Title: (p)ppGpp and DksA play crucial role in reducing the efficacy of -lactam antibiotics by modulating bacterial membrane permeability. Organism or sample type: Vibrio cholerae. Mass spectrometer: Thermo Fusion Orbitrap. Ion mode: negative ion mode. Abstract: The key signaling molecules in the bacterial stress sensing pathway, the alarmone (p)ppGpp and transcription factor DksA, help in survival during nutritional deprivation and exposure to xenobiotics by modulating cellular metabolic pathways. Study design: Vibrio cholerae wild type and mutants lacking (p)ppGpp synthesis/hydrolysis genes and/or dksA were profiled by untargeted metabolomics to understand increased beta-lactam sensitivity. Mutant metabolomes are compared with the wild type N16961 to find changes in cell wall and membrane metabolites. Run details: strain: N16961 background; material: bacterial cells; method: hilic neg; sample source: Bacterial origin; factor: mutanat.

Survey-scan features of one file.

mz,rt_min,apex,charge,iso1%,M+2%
294.9032,5.87,1.2e4,-,-,-
272.8562,5.87,1.0e4,-,-,-
246.8143,5.87,1.0e4,-,-,-
310.9345,5.87,9.5e3,-,-,-
262.8456,5.87,8.8e3,-,-,-
390.9531,5.87,7.4e3,-,-,-
176.8433,5.87,6.5e3,-,-,-
330.8148,5.87,6.4e3,-,-,-
420.7213,5.87,6.3e3,-,-,-
494.6539,5.87,6.2e3,-,-,-
384.8672,5.87,6.0e3,-,-,-
328.8174,5.87,5.6e3,-,-,-
322.8015,5.87,5.5e3,-,-,-
306.7702,5.87,5.4e3,-,-,-
246.8716,5.87,5.4e3,-,-,-
173.1182,5.87,4.8e3,-,-,-
195.0510,5.90,4.4e4,-,-,-
98.9667,5.90,4.4e4,-,-,-
189.0880,5.90,1.2e4,-,-,-
268.9474,5.90,1.0e4,-,-,-
346.1622,5.90,8.4e3,-,-,-
177.0404,5.90,8.3e3,-,-,-
254.8848,5.90,7.8e3,-,-,-
169.0869,5.90,6.7e3,-,-,-
418.7241,5.90,6.5e3,-,-,-
230.8403,5.90,6.4e3,-,-,-
273.1458,5.90,5.8e3,-,-,-
370.8334,5.90,5.1e3,-,-,-
246.9000,5.90,4.9e3,-,-,-
159.0774,5.93,5.4e4,-,-,-
425.5691,5.93,2.3e4,-,-,-
808.1192,5.93,1.8e4,-,-,-
244.9028,5.93,1.4e4,-,-,-
215.9368,5.93,1.3e4,-,-,-
156.0301,5.93,1.1e4,-,-,-
590.0800,5.93,8.8e3,-,-,-
169.8770,5.93,8.5e3,-,-,-
846.0742,5.93,6.5e3,-,-,-
161.0567,5.93,6.0e3,-,-,-
352.9971,5.96,4.6e4,-,-,-
259.9318,5.96,3.0e4,-,-,-
241.9606,5.96,2.5e4,-,-,-
383.0524,5.96,2.5e4,-,-,-
355.9794,5.96,2.1e4,-,-,-
354.9940,5.96,1.8e4,-,-,-
356.9928,5.96,1.5e4,-,-,-
379.9559,5.96,1.2e4,-,-,-
260.1335,5.96,1.1e4,-,-,-
669.9533,5.96,9.6e3,-,-,-
332.1465,5.96,6.4e3,-,-,-
133.4223,5.96,5.6e3,-,-,-
678.0959,5.99,4.4e4,1,27,-
267.0182,5.99,4.2e4,-,-,-
229.0355,5.99,3.6e4,-,-,-
538.0462,5.99,3.6e4,-,-,-
781.0301,5.99,3.1e4,-,-,-
146.0246,5.99,2.9e4,-,-,-
221.9756,5.99,2.8e4,-,-,-
72.9929,5.99,2.2e4,-,-,-
486.0436,5.99,2.2e4,-,-,-
234.0620,5.99,1.9e4,-,-,-
204.0045,5.99,1.9e4,-,-,-
266.0051,5.99,1.9e4,-,-,-
739.0300,5.99,1.8e4,-,-,-
146.5168,5.99,1.7e4,-,-,-
145.5773,5.99,1.6e4,-,-,-
576.0024,5.99,1.6e4,-,-,-
132.6067,5.99,1.3e4,-,-,-
163.0247,5.99,1.2e4,-,-,-
408.9651,5.99,1.1e4,-,-,-
723.0559,5.99,1.0e4,-,-,-
218.0670,5.99,9.2e3,-,-,-
337.0633,5.99,8.5e3,-,-,-
375.0190,5.99,7.5e3,-,-,-
264.0727,6.02,5.4e4,-,-,-
743.0742,6.02,4.6e4,-,-,-
717.2953,6.02,4.0e4,1,31,-
644.0306,6.02,3.7e4,1,23,-
358.1440,6.02,3.2e4,2,39,-
308.9922,6.02,2.9e4,-,-,-
247.0461,6.02,2.4e4,-,-,-
191.0674,6.02,2.2e4,-,-,-
132.9949,6.02,1.9e4,-,-,-
146.0620,6.02,1.8e4,-,-,-
791.0843,6.02,1.8e4,-,-,-
181.9859,6.02,1.8e4,-,-,-
829.0397,6.02,1.3e4,-,-,-
146.0660,6.02,1.3e4,-,-,-
500.0904,6.02,1.3e4,-,-,-
351.9976,6.02,6.2e3,-,-,-
186.0174,6.02,5.8e3,-,-,-
200.0564,6.02,5.1e3,-,-,-
242.0672,6.05,3.9e4,-,-,-
145.0142,6.05,3.8e4,-,-,-
290.0883,6.05,2.6e4,-,-,-
516.0540,6.05,2.4e4,-,-,-
211.0014,6.05,2.4e4,-,-,-
504.9344,6.05,2.0e4,-,-,-
373.1003,6.05,2.0e4,-,-,-
136.8631,6.05,1.5e4,-,-,-
321.0496,6.05,1.4e4,-,-,-
175.0247,6.05,1.3e4,-,-,-
308.0990,6.05,1.3e4,-,-,-
546.0649,6.05,1.1e4,-,-,-
112.9371,6.05,1.1e4,-,-,-
360.1415,6.05,1.0e4,-,-,-
646.2582,6.05,1.0e4,-,-,-
255.1100,6.05,1.0e4,-,-,-
187.0248,6.05,9.5e3,-,-,-
171.0298,6.05,9.3e3,-,-,-
185.9998,6.05,9.2e3,-,-,-
189.0404,6.05,9.0e3,-,-,-
557.0807,6.05,9.0e3,-,-,-
303.0356,6.05,8.9e3,-,-,-
118.9985,6.05,8.3e3,-,-,-
488.9605,6.05,8.2e3,-,-,-
278.0882,6.05,7.9e3,-,-,-
264.9660,6.05,6.3e3,-,-,-
498.0436,6.05,5.7e3,-,-,-
306.0767,6.08,5.3e4,-,-,-
213.0171,6.08,3.8e4,-,-,-
168.0278,6.08,3.7e4,-,-,-
183.9707,6.08,3.1e4,-,-,-
134.8646,6.08,3.1e4,-,-,-
319.9252,6.08,2.8e4,-,-,-
245.9713,6.08,2.6e4,-,-,-
466.9784,6.08,2.3e4,-,-,-
228.0489,6.08,2.2e4,-,-,-
134.8659,6.08,2.1e4,-,-,-
244.0140,6.08,1.9e4,-,-,-
274.0571,6.08,1.9e4,-,-,-
265.9954,6.08,1.8e4,-,-,-
344.0403,6.08,1.8e4,-,-,-
455.0976,6.08,1.7e4,-,-,-
215.1037,6.08,1.7e4,-,-,-
294.0832,6.08,1.5e4,-,-,-
156.0665,6.08,1.5e4,-,-,-
175.0724,6.08,1.4e4,-,-,-
230.0073,6.08,1.4e4,-,-,-
201.9813,6.08,1.2e4,-,-,-
125.0243,6.08,1.0e4,-,-,-
303.9512,6.08,1.0e4,-,-,-
179.0196,6.08,9.8e3,-,-,-
125.9001,6.08,9.8e3,-,-,-
261.9868,6.08,9.8e3,-,-,-
512.5741,6.08,9.6e3,-,-,-
288.1203,6.08,9.5e3,-,-,-
317.0395,6.08,6.2e3,-,-,-
157.0144,6.08,5.8e3,-,-,-
246.0211,6.08,5.5e3,-,-,-
332.0478,6.08,5.2e3,-,-,-
260.0890,6.11,5.2e4,-,-,-
205.0354,6.11,4.1e4,-,-,-
88.9879,6.11,3.8e4,-,-,-
123.9020,6.11,2.5e4,-,-,-
574.0597,6.11,2.2e4,-,-,-
210.9918,6.11,2.0e4,-,-,-
566.1234,6.11,2.0e4,-,-,-
603.0042,6.11,1.9e4,-,-,-
282.1197,6.11,1.9e4,-,-,-
531.0649,6.11,1.8e4,-,-,-
98.9557,6.11,1.6e4,-,-,-
316.0441,6.11,1.5e4,-,-,-
493.1092,6.11,1.3e4,-,-,-
196.9761,6.11,1.3e4,-,-,-
232.8835,6.11,1.3e4,-,-,-
185.0568,6.11,1.2e4,-,-,-
241.0944,6.11,1.0e4,-,-,-
358.0658,6.11,7.8e3,-,-,-
125.8993,6.11,7.7e3,-,-,-
110.0246,6.11,6.2e3,-,-,-
183.1026,6.11,4.9e3,-,-,-
343.0500,6.14,5.5e4,2,24,-
330.0611,6.14,3.8e4,-,-,-
526.1183,6.14,3.8e4,-,-,-
431.1045,6.14,3.7e4,-,-,-
318.0598,6.14,3.2e4,-,-,-
571.1284,6.14,3.1e4,-,-,-
687.1075,6.14,2.6e4,-,-,-
474.1468,6.14,2.2e4,-,-,-
620.0539,6.14,1.7e4,-,-,-
363.1047,6.14,1.6e4,-,-,-
478.1140,6.14,1.5e4,-,-,-
356.0157,6.14,1.5e4,-,-,-
274.1047,6.14,1.5e4,-,-,-
765.1009,6.14,1.5e4,-,-,-
444.0236,6.14,1.1e4,-,-,-
398.0535,6.14,1.0e4,-,-,-
376.0655,6.14,1.0e4,-,-,-
203.0673,6.14,9.2e3,-,-,-
354.0003,6.14,9.1e3,-,-,-
127.0763,6.14,4.8e3,-,-,-
166.0226,6.14,4.8e3,-,-,-
513.1227,6.17,5.5e4,-,-,-
618.0859,6.17,4.5e4,-,-,-
271.0340,6.17,2.7e4,-,-,-
688.1726,6.17,2.5e4,-,-,-
289.1044,6.17,2.5e4,-,-,-
215.0674,6.17,1.9e4,-,-,-
475.0629,6.17,1.9e4,-,-,-
142.0508,6.17,1.6e4,-,-,-
588.0753,6.17,1.5e4,-,-,-
606.6549,6.17,1.5e4,-,-,-
451.0186,6.17,1.4e4,-,-,-
305.0281,6.17,1.1e4,-,-,-
387.1887,6.17,1.0e4,-,-,-
166.9750,6.17,9.7e3,-,-,-
485.0915,6.17,8.8e3,-,-,-
303.0125,6.17,8.4e3,-,-,-
175.0611,6.17,7.1e3,-,-,-
190.0721,6.17,6.6e3,-,-,-
318.5119,6.20,4.4e4,-,-,-
588.6559,6.20,4.0e4,-,-,-
304.1152,6.20,4.0e4,-,-,-
313.0445,6.20,3.4e4,-,-,-
257.0070,6.20,2.8e4,-,-,-
444.0329,6.20,2.7e4,-,-,-
603.6611,6.20,2.7e4,-,-,-
329.0306,6.20,2.1e4,-,-,-
334.1258,6.20,2.1e4,-,-,-
178.0720,6.20,1.8e4,-,-,-
419.9886,6.20,1.6e4,-,-,-
633.6195,6.20,1.5e4,2,49,-
246.0175,6.20,1.5e4,-,-,-
442.0527,6.20,1.5e4,-,-,-
283.1050,6.20,1.4e4,-,-,-
360.9847,6.20,1.1e4,-,-,-
347.0531,6.20,1.1e4,-,-,-
573.0402,6.20,1.0e4,-,-,-
518.0702,6.20,9.5e3,-,-,-
401.0260,6.20,7.0e3,-,-,-
153.9909,6.20,6.6e3,-,-,-
99.0450,6.20,6.3e3,-,-,-
136.9644,6.20,5.2e3,-,-,-
401.0158,6.20,5.1e3,-,-,-
74.0246,6.23,4.3e4,-,-,-
230.5298,6.23,2.7e4,-,-,-
347.0400,6.23,2.5e4,-,-,-
231.0987,6.23,2.5e4,-,-,-
462.0672,6.23,1.7e4,-,-,-
220.9710,6.23,1.7e4,-,-,-
554.0628,6.23,1.6e4,-,-,-
375.1160,6.23,1.5e4,-,-,-
273.1207,6.23,1.4e4,-,-,-
244.9391,6.23,1.3e4,-,-,-
302.9447,6.23,1.0e4,-,-,-
306.0499,6.23,1.0e4,-,-,-
330.6046,6.23,9.8e3,-,-,-
218.0065,6.23,7.2e3,-,-,-
132.9000,6.23,6.3e3,-,-,-
141.0920,6.23,4.9e3,-,-,-
399.0101,6.23,4.7e3,-,-,-
283.0704,6.26,2.4e4,-,-,-
358.0547,6.26,1.1e4,-,-,-
361.0669,6.26,1.1e4,-,-,-
398.0262,6.26,9.9e3,-,-,-
431.0365,6.26,9.5e3,-,-,-
151.0400,6.26,6.6e3,-,-,-
390.2945,6.26,6.5e3,-,-,-
164.0386,6.26,6.3e3,-,-,-
606.0859,6.26,6.3e3,-,-,-
481.9885,6.26,5.9e3,-,-,-
332.9552,6.29,5.3e4,-,-,-
165.0192,6.29,4.7e4,-,-,-
201.0881,6.29,4.0e4,-,-,-
519.0524,6.29,3.2e4,-,-,-
320.1101,6.29,2.5e4,-,-,-
334.9525,6.29,1.8e4,-,-,-
341.0256,6.29,1.8e4,-,-,-
127.0512,6.29,1.7e4,-,-,-
268.9836,6.29,1.4e4,-,-,-
241.0121,6.29,1.2e4,-,-,-
430.9322,6.29,1.2e4,-,-,-
199.0014,6.29,9.2e3,-,-,-
316.9812,6.29,8.6e3,-,-,-
364.9450,6.29,7.6e3,-,-,-
410.0276,6.29,7.3e3,-,-,-
463.9782,6.29,6.7e3,-,-,-
306.9394,6.29,6.2e3,-,-,-
400.0069,6.29,5.6e3,-,-,-
161.0454,6.32,5.5e4,-,-,-
184.9856,6.32,4.0e4,-,-,-
492.9325,6.32,3.7e4,-,-,-
289.0332,6.32,3.0e4,-,-,-
402.9951,6.32,2.5e4,-,-,-
468.8881,6.32,1.9e4,-,-,-
326.9890,6.32,1.8e4,-,-,-
378.9814,6.32,1.5e4,-,-,-
454.9766,6.32,1.5e4,-,-,-
221.0667,6.32,1.4e4,-,-,-
213.0041,6.32,1.4e4,-,-,-
601.1391,6.32,1.2e4,-,-,-
470.8854,6.32,9.4e3,-,-,-
476.9587,6.32,8.7e3,-,-,-
604.8213,6.32,8.1e3,-,-,-
245.0334,6.32,6.9e3,-,-,-
421.0058,6.32,4.9e3,-,-,-
439.0861,6.35,4.4e4,-,-,-
179.0560,6.35,2.5e4,-,-,-
530.8883,6.35,2.5e4,-,-,-
180.0877,6.35,2.4e4,-,-,-
266.0706,6.35,2.4e4,-,-,-
649.1010,6.35,2.3e4,-,-,-
113.0355,6.35,1.8e4,-,-,-
385.0656,6.35,1.5e4,-,-,-
537.0631,6.35,1.5e4,-,-,-
628.8655,6.35,1.2e4,-,-,-
420.0219,6.35,1.1e4,-,-,-
590.9096,6.35,1.1e4,-,-,-
514.9143,6.35,1.0e4,-,-,-
709.1218,6.35,9.8e3,-,-,-
575.0185,6.35,9.6e3,-,-,-
513.0186,6.35,6.9e3,-,-,-
198.0173,6.35,6.6e3,-,-,-
143.0349,6.35,5.7e3,-,-,-
246.9503,6.35,5.3e3,-,-,-
102.0276,6.35,4.6e3,-,-,-
312.0258,6.37,3.5e4,-,-,-
466.8124,6.37,3.3e4,-,-,-
428.8566,6.37,3.2e4,-,-,-
214.8919,6.37,2.1e4,-,-,-
349.9816,6.37,1.9e4,-,-,-
602.7454,6.37,1.7e4,-,-,-
174.9469,6.37,1.4e4,-,-,-
339.2001,6.37,1.3e4,-,-,-
554.1233,6.37,9.7e3,-,-,-
402.0112,6.37,8.6e3,-,-,-
288.8246,6.37,8.0e3,-,-,-
312.8690,6.37,7.8e3,-,-,-
236.9572,6.37,7.4e3,-,-,-
234.9006,6.37,7.3e3,-,-,-
179.0196,6.37,6.2e3,-,-,-
122.0722,6.37,5.6e3,-,-,-
131.0825,6.40,5.3e4,-,-,-
368.8354,6.40,5.3e4,-,-,-
292.9238,6.40,3.1e4,-,-,-
314.9058,6.40,2.4e4,-,-,-
504.7683,6.40,2.2e4,-,-,-
216.9285,6.40,1.9e4,-,-,-
488.7944,6.40,1.7e4,-,-,-
640.7013,6.40,1.6e4,-,-,-
564.7896,6.40,1.5e4,-,-,-
210.0647,6.40,1.5e4,-,-,-
272.0655,6.40,1.3e4,-,-,-
98.9737,6.40,1.2e4,-,-,-
332.8778,6.40,1.1e4,-,-,-
227.1150,6.40,1.0e4,-,-,-
586.7716,6.40,1.0e4,-,-,-
580.6988,6.40,9.4e3,-,-,-
272.1619,6.40,9.1e3,-,-,-
506.7662,6.40,7.6e3,-,-,-
95.0249,6.40,6.7e3,-,-,-
505.9887,6.40,6.0e3,-,-,-
137.8918,6.40,5.8e3,-,-,-
241.1811,6.40,5.5e3,-,-,-
306.8352,6.43,4.8e4,-,-,-
178.9726,6.43,3.5e4,-,-,-
352.8617,6.43,2.1e4,-,-,-
180.9309,6.43,1.5e4,-,-,-
444.7655,6.43,1.5e4,-,-,-
450.8386,6.43,1.2e4,-,-,-
562.7270,6.43,9.9e3,-,-,-
624.7273,6.43,8.9e3,-,-,-
428.7916,6.43,8.7e3,-,-,-
350.8249,6.43,8.5e3,-,-,-
222.9681,6.43,6.7e3,-,-,-
554.6567,6.43,5.9e3,-,-,-
616.6569,6.43,5.3e3,-,-,-
482.7214,6.43,5.0e3,-,-,-
159.0662,6.43,4.9e3,-,-,-
227.0166,6.46,5.2e4,-,-,-
225.0195,6.46,5.2e4,-,-,-
389.1680,6.46,4.0e4,-,-,-
129.9943,6.46,3.6e4,-,-,-
442.7681,6.46,2.6e4,-,-,-
154.9282,6.46,2.4e4,-,-,-
308.8325,6.46,2.1e4,-,-,-
439.0966,6.46,1.9e4,-,-,-
578.7009,6.46,1.5e4,-,-,-
480.7240,6.46,1.0e4,-,-,-
418.7237,6.46,9.6e3,-,-,-
526.7504,6.46,9.6e3,-,-,-
420.7211,6.46,9.5e3,-,-,-
196.9447,6.46,9.4e3,-,-,-
156.9252,6.46,8.9e3,-,-,-
342.8118,6.46,8.7e3,-,-,-
173.0931,6.46,8.7e3,-,-,-
518.6981,6.46,7.1e3,-,-,-
192.0877,6.46,7.0e3,-,-,-
390.8174,6.46,6.2e3,-,-,-
636.6595,6.46,5.9e3,-,-,-
600.6830,6.46,5.5e3,-,-,-
564.7247,6.46,5.4e3,-,-,-
135.9708,6.46,5.4e3,-,-,-
556.6540,6.46,5.1e3,-,-,-
215.0329,6.46,5.0e3,-,-,-
312.1722,6.46,4.6e3,-,-,-
92.9278,6.49,3.6e4,-,-,-
116.9284,6.49,3.3e4,-,-,-
425.0809,6.49,2.7e4,-,-,-
